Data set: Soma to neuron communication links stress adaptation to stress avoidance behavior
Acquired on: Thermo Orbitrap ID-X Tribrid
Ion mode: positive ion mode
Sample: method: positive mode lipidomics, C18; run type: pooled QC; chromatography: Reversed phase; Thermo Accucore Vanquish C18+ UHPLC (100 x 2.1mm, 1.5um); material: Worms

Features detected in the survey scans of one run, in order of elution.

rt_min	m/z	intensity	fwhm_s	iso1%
21.54	911.8032	2.1e5	9	69
21.54	571.4609	2.0e5	226	-
21.57	859.8111	2.8e5	6	-
21.57	1011.9142	2.0e5	15	-
21.57	577.5553	1.8e5	8	44
21.59	750.5582	5.8e5	297	-
21.59	896.8547	4.1e5	8	-
21.59	937.8191	3.3e5	9	57
21.59	591.5711	1.9e5	8	-
21.62	464.3733	5.2e5	288	-
21.62	496.4207	3.9e5	315	32
21.62	658.5100	3.7e5	302	-
21.62	600.4680	3.6e5	304	32
21.62	1022.9103	3.4e5	8	79
21.62	257.1682	3.0e5	302	-
21.62	452.3946	2.7e5	114	-
21.62	663.4533	1.9e5	289	-
21.62	925.8202	1.7e5	8	-
21.62	289.2566	1.6e5	297	-
21.64	998.9108	1.3e6	9	70
21.64	570.4574	6.2e5	408	-
21.64	934.9103	4.3e5	11	58
21.64	1036.9263	3.8e5	8	66
21.64	1056.9886	3.8e5	9	81
21.64	951.8352	3.7e5	8	83
21.64	910.8681	3.0e5	17	-
21.64	949.9332	1.9e5	9	31
21.64	494.4115	1.9e5	62	-
21.67	1005.9602	1.1e6	14	35
21.67	944.8999	7.5e5	8	65
21.67	482.4050	6.5e5	402	33
21.67	942.8844	5.4e5	14	77
21.67	1000.9622	2.7e5	8	71
21.67	615.4872	2.2e5	111	-
21.67	957.9011	1.8e5	12	-
21.69	930.8842	1.5e6	17	69
21.69	879.8563	1.1e6	9	34
21.69	1019.9752	6.9e5	12	40
21.69	1012.9262	4.4e5	17	91
21.69	877.8047	2.9e5	27	-
